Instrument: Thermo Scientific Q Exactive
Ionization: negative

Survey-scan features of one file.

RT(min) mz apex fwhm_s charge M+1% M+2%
14.16 836.976 1.4e6 8 1 30 -
14.17 895.016 1.2e6 10 1 33 -
14.20 362.981 1.2e6 60 - - -
14.22 140.963 1.4e7 5 - - -
14.24 631.954 2.1e6 11 - - -
14.24 713.958 1.3e6 11 - - -
14.26 527.969 2.7e6 12 - - -
14.26 549.951 2.4e6 11 - - -
14.26 544.940 2.1e6 17 1 8 -
14.26 426.022 1.5e6 20 - - -
14.26 505.987 1.3e6 9 - - -
14.26 276.949 1.0e6 16 - - -
14.28 626.943 1.4e6 17 - - -
14.31 216.928 4.5e6 12 - - -
14.31 194.946 1.9e6 13 - - -
14.31 198.918 1.4e6 11 - - -
14.31 440.872 1.4e6 11 - - -
14.31 358.869 1.0e6 9 - - -
14.33 96.969 8.1e7 17 - - -
14.33 178.972 5.7e7 17 1 2 2
14.33 282.957 5.2e7 20 1 5 2
14.33 364.960 3.9e7 23 1 6 3
14.33 260.975 3.5e7 19 1 4 2
14.33 78.959 2.7e7 17 - - -
14.33 446.963 2.4e7 23 1 9 -
14.33 298.931 8.0e6 15 1 4 -
14.33 342.978 7.3e6 21 1 8 -
14.33 200.954 6.1e6 20 - - -
14.33 380.934 6.0e6 15 1 8 -
14.33 506.901 4.4e6 15 1 6 -
14.33 342.895 4.3e6 13 - - -
14.33 588.904 4.2e6 16 1 11 -
14.33 402.916 4.2e6 13 - - -
14.33 484.919 4.1e6 13 1 7 -
14.33 424.898 4.0e6 15 - - -
14.33 670.906 3.7e6 16 1 14 -
14.33 320.913 3.6e6 12 - - -
14.33 462.937 3.2e6 17 1 9 -
14.33 580.958 2.5e6 21 - - -
14.33 566.922 2.3e6 13 - - -
14.33 468.946 2.0e6 20 - - -
14.33 238.910 1.7e6 12 - - -
14.33 528.925 1.5e6 11 - - -
14.33 648.925 1.2e6 16 - - -
14.33 294.983 1.2e6 8 - - -
14.33 462.854 1.1e6 11 - - -
14.33 522.875 1.1e6 11 - - -
14.33 604.877 1.1e6 13 - - -
14.35 677.090 2.6e6 9 1 20 -
14.35 655.107 2.4e6 8 1 24 -
14.35 539.957 2.3e6 20 - - -
14.35 752.910 2.1e6 17 1 16 -
14.35 498.956 1.9e6 19 - - -
14.35 633.125 1.9e6 9 1 28 -
14.35 759.092 1.9e6 9 1 27 -
14.35 529.969 1.9e6 29 1 37 -
14.35 621.960 1.7e6 16 - - -
14.35 439.022 1.6e6 9 2 32 -
14.35 611.144 1.2e6 11 - - -
14.35 610.929 1.1e6 13 - - -
14.37 141.070 1.4e7 39 1 5 -
14.37 305.068 2.1e6 5 2 28 -
14.37 398.020 1.5e6 8 2 31 -
14.37 368.052 1.5e6 9 2 28 -
14.37 327.050 1.4e6 9 2 24 -
14.37 569.926 1.2e6 12 - - -
14.37 480.023 1.1e6 8 - - -
14.39 141.073 2.5e6 5 - - -
14.39 242.965 1.8e6 19 - - -
14.39 316.059 1.6e6 8 - - -
14.42 528.966 1.6e7 23 - - -
14.42 140.963 1.4e7 15 1 4 -
14.42 143.021 9.3e6 72 - - -
14.42 632.951 4.5e6 23 - - -
14.42 550.949 2.4e6 24 - - -
14.42 673.952 1.5e6 16 - - -
14.44 610.969 1.0e7 29 1 11 3
14.44 692.972 5.9e6 25 1 12 6
14.44 714.954 5.1e6 31 1 17 -
14.44 305.189 2.3e6 12 - - -
14.44 387.264 1.5e6 12 - - -
14.44 603.972 1.3e6 30 2 36 -
14.44 591.991 1.2e6 34 - - -
14.46 796.959 4.4e6 32 1 12 -
14.46 304.851 2.7e6 40 - - -
14.46 774.975 1.9e6 31 1 23 -
14.46 685.975 1.4e6 24 - - -
14.46 591.949 1.1e6 20 - - -
14.48 878.961 2.7e6 31 1 23 -
14.48 673.995 1.6e6 13 - - -
14.50 304.857 2.2e6 8 - - -
14.50 222.915 1.9e6 12 - - -
14.50 726.977 1.6e6 37 - - -
14.50 386.789 1.5e6 8 - - -
14.53 140.964 1.2e7 5 - - -
14.53 223.128 1.9e6 12 - - -
14.53 305.197 1.9e6 11 - - -
14.53 960.964 1.6e6 26 1 31 -
14.53 387.275 1.4e6 12 - - -
14.55 644.974 1.8e6 22 - - -
14.55 386.776 1.4e6 7 - - -
14.55 767.978 1.3e6 27 1 12 -
14.57 304.849 2.0e6 4 - - -
14.60 242.079 5.5e6 11 1 9 -
14.60 592.073 3.5e6 12 1 22 -
14.60 168.043 3.2e6 10 - - -
14.60 324.083 2.7e6 11 - - -
14.60 346.064 1.8e6 9 - - -
14.60 838.082 1.4e6 11 1 27 -
14.62 140.963 1.3e7 11 - - -
14.62 428.067 5.4e6 11 1 16 -
14.62 510.070 4.3e6 11 1 14 -
14.62 406.085 3.1e6 11 1 15 -
14.62 674.076 2.4e6 9 1 24 -
14.64 386.778 1.8e6 16 - - -
14.64 756.079 1.8e6 9 - - -
14.66 797.000 1.5e6 39 2 57 -
14.69 291.007 1.1e6 67 - - -
14.71 656.995 6.4e6 47 1 17 -
14.71 305.192 2.8e6 31 - - -
14.71 304.858 2.0e6 5 - - -
14.71 386.790 1.6e6 5 - - -
14.73 116.972 2.4e6 34 - - -
14.73 837.999 1.6e6 35 - - -
14.75 755.997 1.6e6 37 - - -
14.78 141.017 1.1e9 73 1 5 -
14.80 223.126 2.3e6 45 1 5 -
14.82 141.070 1.4e7 20 - - -
14.85 768.521 1.6e6 31 - - -
14.91 604.013 1.1e6 37 - - -
14.94 373.010 1.3e6 43 - - -
14.96 141.071 1.3e7 7 1 3 -
14.96 222.916 2.2e6 16 - - -
14.96 715.539 1.1e6 22 - - -
14.98 305.197 2.5e6 16 - - -
14.98 387.274 1.8e6 16 - - -
14.98 469.361 1.0e6 11 - - -
15.01 307.027 6.6e6 64 - - -
15.01 799.045 1.7e6 34 1 19 -
15.02 716.041 1.1e7 35 1 27 -
15.02 961.045 7.6e6 29 - - -
15.02 821.001 5.2e6 39 - - -
15.02 756.039 3.9e6 26 1 15 -
15.02 768.019 3.1e6 29 1 19 -
15.02 797.541 2.1e6 27 - - -
15.02 891.023 1.8e6 32 2 67 -
15.02 740.002 1.3e6 41 - - -
15.02 904.007 1.2e6 40 - - -
15.02 809.020 2.7e6 30 1 24 -
15.02 674.036 1.5e6 22 - - -
15.02 850.523 1.3e6 19 - - -
15.02 686.518 1.1e6 16 2 56 -
15.03 305.023 3.3e8 64 1 9 -
15.03 387.026 2.9e8 61 1 11 2
15.03 223.020 2.3e8 67 1 7 1
15.03 469.028 1.8e8 45 1 13 3
15.03 551.031 1.2e8 40 1 15 4
15.03 633.034 8.3e7 37 1 18 5
15.03 140.963 1.5e7 7 1 4 -
15.03 386.782 2.3e6 19 1 14 -
15.03 127.996 1.5e6 72 - - -
15.03 468.703 1.4e6 19 1 9 -
15.03 715.037 5.9e7 33 - - -
15.03 797.040 2.8e7 34 1 22 -
15.03 727.018 3.1e6 30 2 51 -
15.03 686.017 3.0e6 30 - - -
15.03 645.015 2.1e6 36 - - -
15.03 838.543 2.1e6 26 1 16 -
15.03 756.540 1.8e6 28 - - -
15.03 961.546 1.5e6 27 1 22 -
15.04 879.042 1.5e7 29 1 24 -
15.04 738.998 6.3e6 45 - - -
15.04 838.041 4.3e6 27 1 21 -
15.04 903.004 4.1e6 37 - - -
15.04 920.043 3.2e6 18 1 23 -
15.04 985.006 2.4e6 37 1 31 -
15.04 973.026 2.0e6 4 - - -
15.04 879.544 2.0e6 28 - - -
15.04 809.521 1.4e6 26 - - -
15.04 822.004 1.3e6 29 - - -
15.04 141.068 7.2e6 2 - - -
15.04 850.022 2.5e6 29 - - -
15.04 932.024 1.7e6 28 - - -
15.05 697.997 1.2e6 33 2 45 -
15.05 920.545 2.1e6 25 - - -
15.05 962.048 2.1e6 29 - - -
15.08 141.072 2.7e6 2 - - -
15.09 78.959 2.3e6 2 - - -
15.09 387.266 2.0e6 12 - - -
15.09 591.024 1.5e6 47 - - -
15.09 305.192 2.5e6 9 - - -
15.09 223.125 2.0e6 7 - - -
15.09 469.348 1.1e6 15 - - -
15.10 141.070 1.2e7 7 - - -
15.12 574.993 5.7e6 48 - - -
15.12 509.021 3.8e6 50 - - -
15.13 222.914 1.8e6 2 - - -
15.13 615.994 1.2e6 34 - - -
15.14 305.189 1.6e6 4 - - -
15.14 223.124 1.4e6 4 - - -
15.14 492.990 3.7e6 51 - - -
15.15 632.951 1.1e6 7 1 12 -
15.15 304.857 1.3e6 2 - - -
15.16 222.915 1.4e6 2 - - -
15.16 141.071 9.8e6 4 - - -
15.16 156.990 4.8e6 60 - - -
15.16 127.001 2.1e6 11 - - -
15.16 238.994 1.1e6 13 - - -
15.17 222.910 1.1e6 4 - - -
15.17 121.029 1.2e6 36 - - -
15.19 140.963 8.4e6 3 1 5 -
15.20 99.006 5.5e6 33 - - -
15.22 141.070 7.5e6 5 - - -
15.22 328.984 1.8e6 14 - - -
15.23 179.038 1.6e7 8 1 5 1
15.23 116.972 1.1e6 7 - - -
15.23 120.016 1.0e6 6 - - -
15.23 119.017 1.9e7 8 1 4 4
15.24 221.030 3.6e6 5 1 5 -
15.24 143.991 3.6e6 11 - - -
15.25 154.062 4.0e6 12 1 8 -
15.26 246.981 2.2e6 18 - - -
15.28 263.097 3.4e6 6 1 14 5
15.31 134.047 1.1e6 8 1 6 -
15.36 281.107 1.1e6 34 - - -
15.36 140.963 3.7e6 5 1 4 -
15.36 130.087 1.2e6 2 - - -
15.37 141.069 2.9e6 2 - - -
15.37 146.965 7.6e6 9 - - -
15.40 141.070 3.5e6 9 - - -
15.41 140.964 3.1e6 3 1 4 -
15.44 116.928 3.8e6 11 - - -
15.45 126.905 4.3e6 24 - - -
15.52 141.071 2.4e6 3 - - -
15.57 140.964 2.1e6 2 - - -
15.62 105.989 1.3e6 42 - - -
15.63 140.963 1.9e6 2 1 4 -
15.66 140.962 1.4e6 4 1 5 -
15.68 140.963 1.8e6 6 1 4 -
15.78 140.964 1.2e6 3 - - -
15.92 140.963 1.1e6 3 - - -
16.19 133.014 5.9e6 121 - - -
16.19 505.987 1.0e6 60 - - -
16.34 216.928 1.4e6 95 - - -
16.37 194.946 2.9e6 43 - - -
16.37 176.936 1.3e6 41 - - -
16.38 96.969 4.2e7 108 - - -
16.38 78.959 1.3e7 107 - - -
16.54 192.023 2.5e6 63 - - -
16.58 111.009 2.8e6 62 - - -
16.61 75.008 1.7e6 163 - - -
16.65 121.029 1.7e6 166 - - -
16.78 131.082 4.2e6 41 - - -
17.27 145.098 1.5e7 30 - - -
17.32 130.087 1.2e6 155 - - -
17.33 94.980 2.5e6 159 - - -
17.37 155.001 5.1e6 168 - - -
17.92 191.019 3.7e7 37 - - -
17.92 174.947 1.4e6 115 - - -
17.93 126.905 1.8e6 84 - - -
